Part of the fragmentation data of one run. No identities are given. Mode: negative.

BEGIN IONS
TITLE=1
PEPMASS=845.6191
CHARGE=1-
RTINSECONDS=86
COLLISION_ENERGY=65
168.040 100
169.044 3
283.260 10
284.264 3
305.242 5
END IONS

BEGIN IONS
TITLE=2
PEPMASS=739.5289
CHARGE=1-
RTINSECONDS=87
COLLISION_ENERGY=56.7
168.040 100
169.043 8
170.043 3
227.199 2
255.228 5
279.228 21
281.244 3
687.533 2
END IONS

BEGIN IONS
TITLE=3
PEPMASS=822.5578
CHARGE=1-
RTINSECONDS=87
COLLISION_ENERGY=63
112.984 3
146.981 2
148.088 3
166.096 3
168.040 100
168.982 2
169.043 14
202.991 2
222.993 3
224.068 3
255.228 10
261.219 2
279.198 6
279.229 51
280.233 20
281.242 33
282.242 4
283.260 57
284.261 14
285.265 3
303.227 3
306.246 5
310.266 2
424.978 3
450.312 2
462.986 2
481.985 2
END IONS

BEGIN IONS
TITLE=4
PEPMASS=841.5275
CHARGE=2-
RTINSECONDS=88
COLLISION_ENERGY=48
168.040 71
169.042 3
224.063 8
255.229 37
256.232 11
257.227 2
259.238 11
279.229 4
281.244 11
282.246 2
283.259 40
284.242 3
285.258 2
303.228 100
304.233 4
305.242 3
327.227 10
328.230 6
329.245 17
331.259 3
480.302 3
508.333 2
783.624 3
791.599 5
792.600 4
793.612 19
794.616 6
795.625 4
END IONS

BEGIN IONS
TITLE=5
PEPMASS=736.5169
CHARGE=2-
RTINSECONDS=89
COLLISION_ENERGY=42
168.040 100
169.043 3
303.229 3
685.519 2
686.522 3
687.537 66
688.539 25
689.547 8
END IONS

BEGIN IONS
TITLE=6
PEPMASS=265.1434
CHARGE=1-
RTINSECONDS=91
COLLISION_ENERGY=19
108.996 3
151.034 3
163.993 1
224.994 4
226.970 1
249.006 3
265.144 100
END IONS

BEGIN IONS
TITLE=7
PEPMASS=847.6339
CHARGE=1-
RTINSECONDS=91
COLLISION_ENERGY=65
168.040 100
169.044 7
END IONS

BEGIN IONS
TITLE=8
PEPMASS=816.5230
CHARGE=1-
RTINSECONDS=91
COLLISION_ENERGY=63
152.992 3
155.098 2
163.143 2
168.040 89
169.044 3
224.064 15
242.074 2
255.228 100
256.230 18
259.238 4
260.245 3
279.195 3
279.228 51
280.233 5
281.246 7
283.258 7
303.228 35
304.227 6
305.242 19
306.248 4
769.610 4
END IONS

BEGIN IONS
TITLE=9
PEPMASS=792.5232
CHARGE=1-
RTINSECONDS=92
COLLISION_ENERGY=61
168.040 50
169.040 2
224.066 6
255.190 2
255.228 55
256.233 11
279.228 100
280.233 18
281.244 41
282.247 6
283.258 2
END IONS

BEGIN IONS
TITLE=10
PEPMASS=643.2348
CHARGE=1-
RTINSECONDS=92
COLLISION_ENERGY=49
108.986 37
109.065 30
134.972 100
142.972 28
165.051 35
196.023 29
196.975 28
205.988 25
255.231 31
263.034 30
293.171 25
320.020 26
321.206 29
348.982 27
350.006 40
356.984 25
361.988 28
400.965 25
423.973 31
424.950 42
426.990 36
427.969 27
445.958 30
474.303 39
476.033 40
486.936 36
487.235 27
517.457 28
END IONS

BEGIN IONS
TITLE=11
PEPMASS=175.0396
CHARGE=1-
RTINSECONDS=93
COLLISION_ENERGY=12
101.003 11
103.015 4
104.999 3
105.017 1
116.998 10
118.995 3
119.010 4
121.022 1
128.996 1
133.005 2
134.027 4
134.047 7
143.014 5
161.006 5
175.040 100
END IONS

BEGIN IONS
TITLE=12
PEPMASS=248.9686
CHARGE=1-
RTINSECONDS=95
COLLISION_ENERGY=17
111.038 2
137.019 3
180.985 1
185.986 4
205.150 1
231.003 3
248.968 100
END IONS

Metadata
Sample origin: Homo sapiens
Mass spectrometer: Agilent 6550 QTOF
Method: HILIC negative mode
Clinical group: unexplained infertility
Material: follicular fluid
This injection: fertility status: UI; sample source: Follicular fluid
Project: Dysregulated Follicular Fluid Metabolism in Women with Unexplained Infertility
